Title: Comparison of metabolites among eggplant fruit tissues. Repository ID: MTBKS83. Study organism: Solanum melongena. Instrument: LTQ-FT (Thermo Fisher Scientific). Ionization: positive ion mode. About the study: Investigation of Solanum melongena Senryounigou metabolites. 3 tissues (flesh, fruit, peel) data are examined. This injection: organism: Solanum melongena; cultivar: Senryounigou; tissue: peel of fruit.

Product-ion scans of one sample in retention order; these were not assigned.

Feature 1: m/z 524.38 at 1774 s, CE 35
184.06:42 506.45:100 507.53:34

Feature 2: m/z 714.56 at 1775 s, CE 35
534.55:16 696.34:100 697.39:5

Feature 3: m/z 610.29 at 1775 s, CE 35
195.07:17 365.22:14 368.23:11 397.29:91 398.29:22 436.26:12 448.27:100 449.29:21 577.33:24 578.32:11

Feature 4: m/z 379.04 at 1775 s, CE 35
310.04:100 311.12:15 312.02:25

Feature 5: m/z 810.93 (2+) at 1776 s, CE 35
666.14:22 680.10:55 681.06:11 722.66:15 736.60:100 737.62:18 788.14:17 793.65:9 1164.53:19 1165.59:10

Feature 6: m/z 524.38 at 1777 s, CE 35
184.06:39 506.38:100 507.43:29

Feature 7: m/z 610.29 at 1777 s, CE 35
195.11:15 236.24:10 365.19:13 368.34:10 397.20:95 398.32:26 436.25:11 448.27:100 449.30:24 577.33:21

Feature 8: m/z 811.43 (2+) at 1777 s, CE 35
666.04:13 680.13:55 681.06:10 722.66:15 736.65:100 737.59:21 788.16:14 1164.55:19 1165.65:10 1221.64:8

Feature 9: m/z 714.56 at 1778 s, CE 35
534.38:16 696.40:100 697.39:6

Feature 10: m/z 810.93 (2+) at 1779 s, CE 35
666.09:20 680.04:52 722.36:10 722.98:10 736.66:100 737.61:10 788.09:16 1164.63:20 1165.50:10 1221.66:9

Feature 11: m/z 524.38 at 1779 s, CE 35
184.08:37 506.36:100 507.50:25

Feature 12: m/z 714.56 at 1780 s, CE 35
534.53:13 696.39:100 697.46:5

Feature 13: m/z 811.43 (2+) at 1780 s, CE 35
665.92:15 666.68:13 680.03:94 681.03:15 722.68:26 736.41:85 737.16:100 788.24:27 1164.59:30 1165.58:19

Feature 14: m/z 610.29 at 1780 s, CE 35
195.14:16 236.26:7 365.23:12 368.21:11 397.24:100 398.28:26 436.35:10 448.27:92 449.28:22 577.32:18

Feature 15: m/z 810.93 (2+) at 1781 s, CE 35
666.15:20 680.10:66 681.07:10 722.46:9 736.67:100 737.57:23 788.21:13 793.64:8 1164.59:16 1165.59:12

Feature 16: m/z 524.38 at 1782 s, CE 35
184.08:43 506.40:100 507.52:29

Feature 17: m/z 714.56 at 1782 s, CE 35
534.42:18 573.44:5 696.37:100 697.41:6

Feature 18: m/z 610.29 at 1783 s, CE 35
195.09:16 236.25:10 365.25:15 368.31:13 397.23:100 398.32:22 436.23:11 448.25:95 449.30:24 577.29:22

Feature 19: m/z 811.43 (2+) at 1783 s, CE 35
666.51:10 680.13:53 681.07:10 722.70:16 736.62:100 737.58:15 787.92:11 788.73:13 1164.61:20 1165.62:10

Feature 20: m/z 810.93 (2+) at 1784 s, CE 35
666.13:17 679.83:43 680.58:38 722.63:23 736.63:100 737.52:26 788.15:21 1164.61:24 1165.67:10 1221.56:11

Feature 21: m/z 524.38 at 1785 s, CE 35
184.17:38 506.43:100 507.49:25

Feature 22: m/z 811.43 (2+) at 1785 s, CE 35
666.13:16 680.10:58 680.88:12 722.38:7 736.65:100 737.59:16 788.13:16 793.64:7 1164.55:17 1165.62:10

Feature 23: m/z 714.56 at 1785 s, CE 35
534.40:14 696.38:100 697.48:4

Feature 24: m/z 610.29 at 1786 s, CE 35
195.20:16 236.18:9 365.23:12 368.21:11 397.22:97 398.26:26 436.21:11 448.28:100 449.31:21 577.32:24

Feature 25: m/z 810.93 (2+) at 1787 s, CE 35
666.15:34 679.85:51 680.59:67 722.63:21 736.39:95 737.13:100 788.62:21 1164.54:35 1165.60:19 1221.60:18

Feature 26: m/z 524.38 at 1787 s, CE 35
184.07:40 506.43:100 507.49:22

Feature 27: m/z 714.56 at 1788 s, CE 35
534.40:17 696.41:100 697.44:6

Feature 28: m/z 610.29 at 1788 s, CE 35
195.07:18 236.21:8 365.25:14 368.23:13 397.28:100 398.37:27 436.25:11 448.24:97 449.23:24 577.34:29

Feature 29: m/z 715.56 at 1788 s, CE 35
534.35:16 535.44:6 552.23:5 696.42:100 697.42:40

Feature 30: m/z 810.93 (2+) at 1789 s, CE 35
666.08:16 680.06:59 680.89:9 722.63:13 736.67:100 737.60:21 788.11:18 1065.48:8 1164.56:17 1165.62:11

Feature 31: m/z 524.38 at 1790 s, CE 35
184.21:39 506.44:100 507.42:26

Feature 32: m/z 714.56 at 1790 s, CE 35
534.42:15 696.37:100 697.37:4

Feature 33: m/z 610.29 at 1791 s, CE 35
195.08:15 236.16:11 365.35:14 368.32:10 397.25:100 398.31:25 436.17:15 448.24:97 449.22:24 577.34:26

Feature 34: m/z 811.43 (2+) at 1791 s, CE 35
666.54:12 680.12:56 681.05:10 736.66:100 737.67:17 788.17:16 1065.48:9 1164.64:16 1165.60:14 1221.54:9

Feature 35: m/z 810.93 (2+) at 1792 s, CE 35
666.17:19 679.84:32 680.49:26 681.16:9 722.64:15 736.66:100 737.48:13 788.18:16 1164.63:20 1165.64:10

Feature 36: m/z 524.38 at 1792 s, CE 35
184.21:35 506.45:100 507.53:24

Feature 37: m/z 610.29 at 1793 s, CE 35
195.16:13 365.26:13 368.22:9 397.24:100 398.33:21 436.20:13 448.24:100 449.27:25 577.38:24 578.38:7

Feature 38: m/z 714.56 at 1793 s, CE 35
534.38:21 696.34:100 697.45:4

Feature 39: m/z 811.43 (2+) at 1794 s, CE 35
665.93:16 680.13:85 681.13:17 722.68:24 736.41:84 737.08:100 788.12:24 1065.51:13 1164.61:24 1165.56:17

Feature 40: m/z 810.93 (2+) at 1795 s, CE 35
666.10:20 680.13:62 681.12:11 722.45:10 736.64:100 737.57:20 788.69:11 1164.58:19 1165.53:12 1221.59:10

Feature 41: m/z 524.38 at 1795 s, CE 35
184.15:43 506.41:100 507.49:28

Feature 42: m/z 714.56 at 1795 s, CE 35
534.60:12 552.21:4 696.35:100 697.32:6

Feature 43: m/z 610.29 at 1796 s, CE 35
195.08:12 236.20:10 365.35:15 368.23:10 397.26:100 398.27:29 436.17:16 448.26:90 449.29:24 577.34:24

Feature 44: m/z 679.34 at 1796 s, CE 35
271.32:25 273.19:29 437.26:61 453.75:13 455.35:37 468.31:23 469.31:45 486.25:57 487.26:99 647.31:100

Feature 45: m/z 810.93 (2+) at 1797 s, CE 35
666.17:34 679.77:56 680.43:53 681.05:21 722.64:25 736.39:91 737.10:100 788.12:31 1164.55:34 1221.63:19

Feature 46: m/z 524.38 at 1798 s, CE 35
184.05:37 506.41:100 507.52:27

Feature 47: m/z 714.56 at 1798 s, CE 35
534.44:19 696.37:100

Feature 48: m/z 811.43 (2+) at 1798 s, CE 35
666.13:17 679.87:32 680.60:30 722.61:13 736.67:100 737.61:19 788.21:19 1065.59:9 1164.63:18 1165.64:10

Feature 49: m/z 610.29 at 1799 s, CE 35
195.09:16 236.21:9 365.30:15 368.19:10 397.22:98 398.26:24 436.20:12 448.23:100 449.26:21 577.32:27

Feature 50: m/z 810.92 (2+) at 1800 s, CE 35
666.12:28 679.85:53 680.58:52 722.62:20 736.47:100 737.12:79 788.13:27 793.16:13 1164.60:28 1165.60:19

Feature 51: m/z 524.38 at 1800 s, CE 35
184.10:40 506.39:100 507.40:29

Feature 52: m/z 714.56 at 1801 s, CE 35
534.38:15 696.42:100 697.43:5

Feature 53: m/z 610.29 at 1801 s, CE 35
195.18:15 365.23:14 368.36:9 397.21:100 398.36:28 436.21:18 448.21:94 449.27:22 577.31:23 578.38:8

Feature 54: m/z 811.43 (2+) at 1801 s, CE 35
666.21:27 679.85:71 680.60:50 728.06:16 736.46:100 737.12:100 738.09:17 788.15:32 1164.59:27 1165.56:20

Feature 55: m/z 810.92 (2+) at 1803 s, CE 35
666.01:26 680.11:97 681.09:15 722.64:27 736.37:100 737.16:100 787.95:15 793.17:16 1164.59:29 1165.52:22

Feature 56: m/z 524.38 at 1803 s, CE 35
184.07:40 506.41:100 507.51:26

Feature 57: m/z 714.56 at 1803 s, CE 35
534.43:19 696.38:100 697.38:4

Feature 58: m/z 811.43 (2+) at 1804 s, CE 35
666.16:23 680.10:100 681.11:21 722.71:28 736.37:92 737.09:96 788.63:21 1065.57:16 1164.59:35 1165.57:21

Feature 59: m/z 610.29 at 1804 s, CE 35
195.06:14 236.18:12 365.26:17 368.21:12 397.29:100 398.30:21 436.21:16 448.27:99 449.35:26 577.34:26

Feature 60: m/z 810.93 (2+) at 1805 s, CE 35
666.14:16 680.10:59 681.12:12 722.70:15 736.65:100 737.65:18 788.10:18 793.82:8 1164.57:19 1165.58:11
